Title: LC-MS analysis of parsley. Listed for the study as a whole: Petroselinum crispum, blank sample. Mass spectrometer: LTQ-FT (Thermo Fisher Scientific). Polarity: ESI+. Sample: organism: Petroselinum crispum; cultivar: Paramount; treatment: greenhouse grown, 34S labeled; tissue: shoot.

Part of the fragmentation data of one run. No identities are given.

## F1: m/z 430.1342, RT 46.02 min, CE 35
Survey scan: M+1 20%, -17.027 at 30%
248.9499[69]  275.1646[40]  403.3341[43]  412.3477[100]

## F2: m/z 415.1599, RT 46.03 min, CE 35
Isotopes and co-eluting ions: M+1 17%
139.1097[9]  149.1925[5]  153.0117[14]  189.0169[7]  191.1525[4]  203.2098[3]  204.7736[3]  209.2586[7]  229.1920[19]  234.1846[3]  248.8615[6]  275.0411[13]  288.7722[14]  293.2983[4]  295.2868[6]  311.2003[3]  319.1863[7]  337.2288[3]  341.0567[6]  387.3855[14]  397.2312[100]  406.0753[4]

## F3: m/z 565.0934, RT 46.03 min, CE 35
271.0751[100]  403.1410[3]  433.0323[40]

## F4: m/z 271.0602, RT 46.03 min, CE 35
118.9992[8]  120.9769[11]  145.0002[20]  152.9556[100]  154.0882[4]  163.0162[6]  185.0565[3]  186.9680[2]  202.9737[26]  211.1337[2]  225.1026[39]  229.1205[32]  230.0567[2]  243.0765[10]  253.2045[4]

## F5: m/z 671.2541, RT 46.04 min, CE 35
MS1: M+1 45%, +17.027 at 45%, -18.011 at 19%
228.0529[10]  270.1528[17]  277.1860[24]  321.3755[18]  332.0920[13]  333.1669[19]  355.0455[23]  359.8119[13]  479.2341[11]  495.1882[18]  499.4073[19]  509.3530[10]  569.0782[37]  611.1383[9]  616.5656[11]  626.5244[23]  629.9282[10]  634.8234[23]  636.6858[11]  639.3911[11]  653.1227[100]  655.6899[26]

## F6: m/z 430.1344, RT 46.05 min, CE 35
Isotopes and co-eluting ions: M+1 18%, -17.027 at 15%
371.2905[18]  376.9005[100]  385.1019[35]  411.2090[28]  412.3538[82]

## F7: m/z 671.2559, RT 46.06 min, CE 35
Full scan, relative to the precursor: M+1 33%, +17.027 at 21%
235.2125[18]  286.1488[25]  305.3503[20]  327.1153[21]  405.3457[38]  442.7885[23]  451.1779[21]  494.5839[29]  506.9646[29]  509.1105[41]  511.2773[26]  535.2603[17]  538.4050[27]  541.3755[15]  570.7946[18]  616.8874[14]  625.3508[15]  627.2720[18]  640.3353[52]  652.4450[31]  653.2308[100]  662.4175[27]

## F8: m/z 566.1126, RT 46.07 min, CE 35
271.0604[100]  272.1710[2]  403.1729[5]  433.0465[51]

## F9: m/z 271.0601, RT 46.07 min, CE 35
118.9935[11]  120.9186[7]  144.9885[23]  152.9654[100]  154.0604[4]  163.0623[4]  187.0708[2]  203.0315[22]  211.0190[4]  225.0824[32]  226.0761[2]  229.0805[32]  230.1105[2]  243.0340[9]  253.0083[4]

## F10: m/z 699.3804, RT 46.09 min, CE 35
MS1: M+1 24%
224.2607[14]  271.2085[36]  317.0040[16]  318.0309[18]  327.1011[19]  353.2678[20]  402.9871[15]  404.1932[21]  405.2173[53]  432.6796[36]  433.3271[33]  434.1770[19]  453.1424[20]  466.9863[22]  501.3531[13]  537.5773[24]  565.0785[22]  566.2643[33]  567.2122[97]  669.0941[31]  681.0834[100]  690.3849[22]

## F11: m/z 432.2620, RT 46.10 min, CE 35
235.1624[22]  330.1969[19]  366.2400[52]  371.4094[48]  396.1058[14]  397.1994[92]  404.2390[36]  405.3133[18]  413.7999[13]  415.3956[100]  417.0658[19]  417.8737[13]

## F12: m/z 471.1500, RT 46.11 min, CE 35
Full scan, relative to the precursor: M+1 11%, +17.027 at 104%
157.1385[16]  161.1273[10]  164.8958[100]  189.1411[10]  223.2229[84]  249.2234[13]  267.1228[20]  297.1609[15]  307.1603[14]  310.1183[13]  327.2383[11]  338.3021[20]  340.0031[10]  355.2397[84]  392.3461[10]  396.4486[16]  417.1507[14]  427.4666[75]  435.3329[21]  438.1163[17]  443.1969[23]  453.3465[39]

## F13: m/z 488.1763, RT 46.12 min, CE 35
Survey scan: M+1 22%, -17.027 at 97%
288.8997[36]  292.3247[6]  306.7993[38]  321.1558[6]  325.1949[7]  341.1418[8]  364.1361[8]  379.1910[7]  381.1152[8]  396.8553[10]  400.2382[9]  406.8801[9]  422.4438[8]  423.0768[10]  426.6531[6]  434.3492[6]  444.1617[9]  454.2099[7]  460.1228[7]  468.0879[6]  469.1343[14]  470.2487[100]

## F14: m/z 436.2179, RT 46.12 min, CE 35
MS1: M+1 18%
194.0812[3]  206.0127[3]  211.1630[4]  271.0526[31]  272.0716[100]  273.1703[66]  274.2145[96]  301.3103[15]  338.0119[2]  372.4209[2]  390.2324[2]  392.3822[3]  418.3554[25]  421.0273[3]

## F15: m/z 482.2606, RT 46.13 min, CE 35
316.3504[79]  398.1950[32]  406.3932[71]  424.0447[76]  425.1683[58]  446.4173[32]  464.4454[100]  467.1895[60]

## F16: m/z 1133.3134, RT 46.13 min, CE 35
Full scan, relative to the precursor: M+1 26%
422.2436[58]  596.0920[37]  786.4870[59]  808.5780[32]  1073.1621[100]

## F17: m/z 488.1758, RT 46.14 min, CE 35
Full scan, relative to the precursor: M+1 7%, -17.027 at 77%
163.0694[10]  250.9363[8]  256.9639[6]  279.1848[6]  307.2398[9]  327.1844[22]  331.3805[8]  356.2513[24]  362.8882[7]  364.3310[13]  383.2389[7]  384.0879[10]  385.8708[7]  386.9478[10]  388.3124[9]  397.9527[9]  402.1306[14]  443.1595[14]  444.4875[11]  469.1574[6]  470.1707[100]  470.9803[13]

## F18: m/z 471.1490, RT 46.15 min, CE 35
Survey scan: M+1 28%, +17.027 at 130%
164.9248[29]  183.0907[15]  189.0971[22]  205.0755[26]  223.0167[42]  266.1535[9]  291.3444[28]  327.2608[15]  331.1312[10]  355.1402[8]  385.0757[19]  397.3429[10]  399.2849[13]  408.8827[14]  411.4179[9]  413.3209[15]  422.7771[10]  425.2288[14]  427.3205[100]  434.8246[41]  440.3520[9]  453.1967[80]

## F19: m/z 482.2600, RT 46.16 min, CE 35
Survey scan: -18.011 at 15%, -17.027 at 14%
147.1623[38]  153.0332[33]  233.9318[63]  304.8959[51]  333.0271[31]  376.7502[24]  379.7816[34]  396.2006[37]  436.4465[100]  454.1806[52]  464.5656[58]  468.0131[56]

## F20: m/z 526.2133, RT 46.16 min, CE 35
271.1047[71]  357.1127[75]  360.8023[100]  365.3051[65]  372.3946[78]  424.1292[57]  480.8115[43]  499.0607[82]  507.9515[79]

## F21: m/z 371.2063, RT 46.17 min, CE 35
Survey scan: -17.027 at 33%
135.0345[18]  221.0188[15]  253.0106[15]  285.2714[15]  300.1999[8]  328.3934[14]  339.1075[47]  348.9122[8]  353.0643[100]  353.9283[24]  356.2729[12]

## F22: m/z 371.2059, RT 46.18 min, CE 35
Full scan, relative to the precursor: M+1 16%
140.8144[19]  157.0200[20]  177.1213[11]  248.8025[9]  287.0862[10]  339.0304[38]  341.0111[9]  343.3926[12]  353.3897[100]  354.0569[18]  356.1762[15]  357.2939[22]  369.4022[28]

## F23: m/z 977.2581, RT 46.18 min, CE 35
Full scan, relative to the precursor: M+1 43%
595.6960[58]  643.1159[38]  730.0059[56]  916.1851[100]  960.8532[40]

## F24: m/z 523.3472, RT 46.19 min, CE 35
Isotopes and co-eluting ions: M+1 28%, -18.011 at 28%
306.9536[12]  315.9817[11]  324.1176[13]  333.3176[14]  343.2256[24]  356.8588[9]  359.1901[30]  361.3182[15]  362.9383[11]  373.4175[9]  401.2286[16]  405.2671[16]  419.2661[32]  423.4020[14]  448.5367[12]  461.0877[10]  478.9467[31]  487.2607[10]  492.4288[14]  505.2022[100]  506.4528[15]  514.7188[14]

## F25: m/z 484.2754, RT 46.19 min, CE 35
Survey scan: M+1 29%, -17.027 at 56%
145.0346[3]  155.1776[11]  162.8235[9]  173.0713[44]  321.0860[35]  334.2089[8]  334.8544[3]  338.8324[100]  356.0734[5]  400.1895[2]  426.4568[2]  466.1662[20]  467.2135[2]

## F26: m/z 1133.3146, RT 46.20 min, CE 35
601.3646[82]  632.3331[31]  885.5643[100]  939.6362[23]  957.7687[74]

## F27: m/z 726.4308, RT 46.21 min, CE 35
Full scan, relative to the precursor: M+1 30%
234.9483[12]  278.9723[13]  301.1203[13]  302.1079[9]  322.9907[16]  366.9182[14]  411.0167[6]  454.9063[4]  499.0077[4]  550.1794[3]  585.0329[2]  631.0941[14]  640.1224[3]  672.5600[19]  673.2361[100]  708.1506[4]

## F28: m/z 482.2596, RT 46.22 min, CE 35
145.0248[7]  154.9012[10]  163.0114[7]  172.9449[40]  237.2205[2]  285.0779[4]  315.3234[3]  316.2290[2]  318.2720[2]  320.7036[100]  334.8129[4]  338.3707[39]  339.0086[73]  347.2032[2]  356.0477[7]  438.3035[3]  440.1365[5]  448.1363[3]  454.5406[2]  456.1119[3]  466.0876[26]  467.3454[7]

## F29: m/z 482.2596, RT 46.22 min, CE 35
139.0065[5]  155.1766[8]  173.0331[25]  243.1826[5]  277.9541[4]  320.2226[30]  320.9103[39]  338.7448[100]  345.4243[6]  354.9512[5]  356.1751[8]  371.0734[5]  380.2585[8]  408.0949[5]  440.2190[9]  441.3080[6]  448.0064[11]  449.3639[7]  456.3070[5]  466.2165[32]  467.3248[16]  468.2567[5]

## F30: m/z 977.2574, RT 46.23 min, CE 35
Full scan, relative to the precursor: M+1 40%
649.7045[55]  684.1083[100]  815.2011[56]  820.2120[63]  960.3435[84]

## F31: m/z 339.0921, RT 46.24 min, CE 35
120.9850[10]  163.0542[9]  168.1335[6]  184.8549[28]  189.0198[16]  251.1505[21]  252.8311[7]  260.2032[12]  272.1147[9]  279.1260[37]  293.2560[40]  294.6943[29]  303.3533[6]  307.1118[42]  308.0547[27]  309.2469[30]  311.0784[51]  320.2997[100]  321.1276[50]  323.8468[17]  325.1529[17]  329.6853[33]

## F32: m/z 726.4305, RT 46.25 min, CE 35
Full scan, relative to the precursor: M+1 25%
235.1263[9]  279.1651[9]  301.0999[12]  302.1376[11]  322.9835[10]  367.0090[11]  410.9598[8]  455.1612[3]  498.9033[2]  550.0339[3]  631.0610[15]  640.1069[3]  672.3462[6]  673.1140[100]

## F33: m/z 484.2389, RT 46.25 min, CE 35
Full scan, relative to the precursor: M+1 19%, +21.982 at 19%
145.0121[6]  155.1576[9]  163.0294[15]  172.9724[49]  302.7935[8]  320.2104[10]  320.8846[86]  329.1285[5]  338.3846[39]  339.0542[100]  349.8513[3]  356.3306[7]  359.6760[4]  394.2626[3]  394.9850[8]  408.0868[4]  422.3893[3]  440.1899[6]  448.4143[7]  456.1490[6]  466.2016[37]  469.2847[3]

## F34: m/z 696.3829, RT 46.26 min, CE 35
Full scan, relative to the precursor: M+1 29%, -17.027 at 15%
234.9344[16]  247.1095[3]  248.9427[8]  278.8539[10]  293.0391[7]  321.1337[3]  322.8848[8]  335.0671[5]  336.9856[7]  365.1686[3]  366.9837[5]  381.0912[7]  466.7574[4]  469.1002[4]  511.0840[4]  554.9235[6]  598.9653[6]  600.8426[7]  615.0974[6]  642.4518[21]  643.0588[100]  678.3109[16]

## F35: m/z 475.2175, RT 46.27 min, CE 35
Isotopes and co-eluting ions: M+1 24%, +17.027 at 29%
133.0537[8]  147.0194[11]  151.0724[12]  209.1649[14]  220.1543[15]  227.1736[100]  236.8848[8]  271.1329[7]  297.2294[12]  298.8366[8]  300.2003[12]  307.0652[7]  323.9808[9]  338.2376[21]  396.1146[10]  413.3108[22]  431.4511[13]  439.2957[88]  440.2365[70]  457.0916[98]  458.2321[37]  459.9188[8]

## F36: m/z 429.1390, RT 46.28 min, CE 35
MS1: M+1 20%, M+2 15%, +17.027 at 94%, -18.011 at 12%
133.0439[10]  165.2134[26]  171.1244[27]  188.2359[10]  206.7639[21]  246.9973[18]  267.3131[100]  279.2242[25]  289.1552[94]  305.3470[28]  334.2195[13]  366.3773[22]  386.2451[42]  410.7266[81]  411.4635[58]  414.3315[62]  415.2664[17]

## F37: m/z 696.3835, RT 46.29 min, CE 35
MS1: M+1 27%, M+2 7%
203.0787[4]  235.0047[13]  247.1501[3]  248.9340[7]  278.9823[9]  293.0353[5]  322.8698[6]  334.9590[6]  336.9253[8]  367.0526[6]  378.9383[3]  381.0236[6]  425.0707[3]  468.9594[3]  510.8980[3]  512.9761[3]  555.0042[5]  598.9626[3]  601.0015[8]  615.1697[6]  642.9442[100]  678.3342[9]

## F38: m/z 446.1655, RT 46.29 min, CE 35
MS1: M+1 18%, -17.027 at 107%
173.0555[15]  181.0296[30]  189.0589[17]  204.8447[89]  222.9755[16]  247.0510[100]  289.3229[18]  309.1796[14]  311.3086[13]  337.1664[13]  360.3567[13]  365.1471[11]  371.6607[26]  374.9933[11]  384.8172[17]  393.0415[86]  411.3491[25]  414.3567[12]  416.4492[10]  427.4281[12]  429.3081[87]  433.2284[12]

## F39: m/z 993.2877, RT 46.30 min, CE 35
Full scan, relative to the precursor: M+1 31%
434.9505[26]  691.5474[25]  742.3046[21]  813.3513[26]  817.3369[26]  823.6481[21]  829.4908[42]  831.3636[100]  834.4233[21]  861.1866[30]  925.1034[26]  949.2482[30]  957.7356[10]

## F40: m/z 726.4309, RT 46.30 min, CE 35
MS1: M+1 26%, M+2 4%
234.9477[20]  236.0361[3]  278.9167[15]  280.0099[2]  301.1320[8]  302.1920[5]  303.1702[5]  322.8978[16]  323.9959[3]  366.9888[18]  368.0073[5]  411.0409[8]  412.0982[3]  455.1328[4]  630.3459[3]  631.1254[13]  632.1395[7]  672.6227[23]  673.2386[100]  674.1772[64]  709.1201[3]

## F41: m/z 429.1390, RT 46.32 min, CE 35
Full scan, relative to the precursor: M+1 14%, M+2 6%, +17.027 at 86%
131.0327[24]  145.0122[19]  162.8375[18]  173.0950[22]  199.1796[25]  204.1322[18]  241.2320[63]  281.2720[58]  331.1928[32]  341.0728[24]  343.2592[16]  366.3221[24]  368.2569[18]  372.3059[16]  376.0166[15]  399.0014[45]  399.8875[59]  402.1584[31]  406.7406[100]  410.1501[58]  411.2094[68]  414.7581[36]

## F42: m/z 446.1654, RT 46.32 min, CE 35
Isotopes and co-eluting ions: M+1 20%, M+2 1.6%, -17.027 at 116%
173.2157[8]  180.8162[6]  204.9101[80]  222.2047[5]  223.1728[42]  235.1914[13]  247.1322[41]  289.0669[6]  310.0339[7]  338.1291[6]  388.2766[9]  391.7624[8]  392.9706[69]  411.1939[45]  428.3371[67]  428.9928[100]  431.2742[14]

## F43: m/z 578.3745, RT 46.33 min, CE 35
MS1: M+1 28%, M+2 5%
264.9990[3]  309.1576[4]  352.9274[4]  473.1937[3]  561.1248[100]

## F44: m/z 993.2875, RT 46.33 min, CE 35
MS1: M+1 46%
537.4004[14]  555.9618[17]  692.4219[17]  713.3410[16]  718.6290[12]  766.4666[29]  769.2130[14]  831.3052[100]  853.2534[15]  861.5809[18]  864.0106[26]  873.3584[14]  949.7178[20]  961.1958[17]  974.3051[8]

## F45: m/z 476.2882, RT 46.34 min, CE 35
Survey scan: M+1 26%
147.0538[4]  191.0297[4]  235.0253[8]  278.9337[3]  322.8955[3]  398.9920[3]  440.9747[100]

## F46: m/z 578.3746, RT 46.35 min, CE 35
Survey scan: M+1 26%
177.0382[3]  265.0233[4]  309.0990[3]  353.1649[3]  397.2175[2]  473.1062[3]  517.2047[3]  561.1481[100]

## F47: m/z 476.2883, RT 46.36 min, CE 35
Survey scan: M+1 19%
147.0142[4]  191.0915[4]  235.0608[8]  278.9631[5]  322.8939[3]  399.1695[3]  440.4030[11]  441.1321[100]

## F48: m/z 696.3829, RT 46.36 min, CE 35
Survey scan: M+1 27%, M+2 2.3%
202.9908[3]  235.0173[12]  248.9880[6]  278.8725[9]  293.0110[5]  317.1167[8]  323.1037[7]  335.0562[5]  337.0483[7]  366.9532[3]  378.8557[3]  381.0506[6]  403.2413[9]  424.9996[5]  510.9000[4]  565.1329[7]  601.2175[5]  615.0202[3]  642.9489[100]  644.1409[32]  678.3001[6]  679.2457[4]

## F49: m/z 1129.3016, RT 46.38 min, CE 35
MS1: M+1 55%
804.3229[100]

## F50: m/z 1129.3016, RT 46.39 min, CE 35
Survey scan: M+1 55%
346.3297[32]  657.9104[56]  659.3637[100]  723.4167[77]  1088.3479[47]  1111.9982[74]

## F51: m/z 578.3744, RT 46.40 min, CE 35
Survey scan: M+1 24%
265.0723[3]  309.0745[3]  353.0688[3]  473.2111[2]  517.3298[2]  561.1549[100]  562.1823[20]

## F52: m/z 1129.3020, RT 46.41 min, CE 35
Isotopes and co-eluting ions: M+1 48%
454.5531[39]  672.3969[18]  1113.6455[100]

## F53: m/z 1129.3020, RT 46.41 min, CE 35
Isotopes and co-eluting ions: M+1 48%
497.2141[26]  733.7791[38]  813.5359[18]  833.4984[14]  882.3158[23]  990.6836[29]  1058.3407[23]  1112.0964[100]  1113.0405[35]

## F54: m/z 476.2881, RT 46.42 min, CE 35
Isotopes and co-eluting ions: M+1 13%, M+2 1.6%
146.9600[3]  191.0130[2]  234.9084[5]  236.1002[4]  278.9522[2]  279.9348[3]  323.9602[3]  400.0461[3]  441.1941[48]  442.0630[100]

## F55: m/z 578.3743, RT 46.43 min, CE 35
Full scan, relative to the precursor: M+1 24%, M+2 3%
265.0529[3]  309.0432[3]  353.1483[2]  473.2300[2]  517.2492[2]  561.1615[100]  562.1747[12]

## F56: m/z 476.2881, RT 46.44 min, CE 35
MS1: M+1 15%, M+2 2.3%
147.0143[3]  191.1032[3]  192.1265[2]  235.1152[3]  236.0102[4]  278.8889[3]  400.1705[2]  441.3711[14]  441.9872[100]

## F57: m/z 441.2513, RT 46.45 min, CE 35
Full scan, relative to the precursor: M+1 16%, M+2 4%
135.0119[4]  144.9471[9]  147.0259[60]  178.9358[6]  188.9635[16]  191.0887[51]  192.8901[4]  222.9614[8]  233.0088[7]  234.9518[62]  252.8836[5]  277.1297[6]  278.9535[26]  289.1018[16]  301.3531[6]  321.0771[7]  322.8568[5]  355.2358[14]  397.2007[100]  405.3472[6]  410.3767[4]  423.1711[19]

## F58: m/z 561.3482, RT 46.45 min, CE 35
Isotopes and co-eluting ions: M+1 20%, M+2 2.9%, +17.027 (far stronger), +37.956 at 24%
176.9817[83]  191.0105[16]  221.1129[66]  234.7613[17]  253.1680[12]  264.9914[77]  278.8903[12]  297.1983[20]  309.0918[71]  313.1472[12]  322.8223[20]  353.1037[57]  366.9586[25]  385.2608[19]  397.2155[36]  429.3214[32]  441.1133[16]  454.8762[17]  473.0472[73]  517.2241[100]  529.3094[11]  543.1436[26]

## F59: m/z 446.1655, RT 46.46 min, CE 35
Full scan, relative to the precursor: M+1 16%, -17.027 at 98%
141.1181[6]  172.9072[8]  278.3035[9]  297.1694[8]  298.3704[11]  308.2748[17]  369.3425[12]  372.3297[6]  375.0416[10]  384.4637[12]  394.0421[49]  401.1965[12]  404.3289[7]  411.3244[15]  415.2652[6]  416.1476[11]  418.1745[10]  419.1830[11]  429.3219[100]  432.1526[14]  433.2144[13]  438.0279[10]

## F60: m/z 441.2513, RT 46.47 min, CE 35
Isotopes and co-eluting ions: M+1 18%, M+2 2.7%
144.9019[5]  146.9629[58]  178.9288[10]  189.1273[7]  190.9900[38]  223.0119[9]  234.2816[9]  235.0334[43]  261.2494[5]  277.1293[13]  279.0907[14]  293.1390[4]  308.9883[3]  311.2762[4]  321.1284[6]  355.2624[4]  367.2014[5]  381.3636[6]  382.9457[4]  397.3262[100]  423.2918[18]  426.2051[7]

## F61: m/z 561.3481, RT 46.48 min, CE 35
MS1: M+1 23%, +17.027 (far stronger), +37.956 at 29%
177.0499[61]  190.7692[32]  218.9274[14]  221.0242[57]  222.9937[18]  248.9623[14]  265.1303[82]  278.9628[20]  297.1918[15]  309.1616[73]  311.0561[23]  341.2657[24]  353.1764[32]  367.1544[28]  385.1862[30]  429.2820[25]  455.0120[30]  473.3061[42]  479.7542[20]  485.1491[17]  517.2515[100]  543.2122[62]

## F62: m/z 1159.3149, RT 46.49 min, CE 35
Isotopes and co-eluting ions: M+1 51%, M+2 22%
564.7042[48]  636.2037[79]  666.1161[100]  1085.9492[31]  1140.5719[48]  1141.4392[41]

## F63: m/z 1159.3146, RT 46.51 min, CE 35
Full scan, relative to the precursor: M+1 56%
407.4247[50]  639.3944[32]  688.9007[100]  790.2399[29]  849.4253[39]  983.2546[25]  997.2218[40]  1020.9790[27]  1141.3507[49]
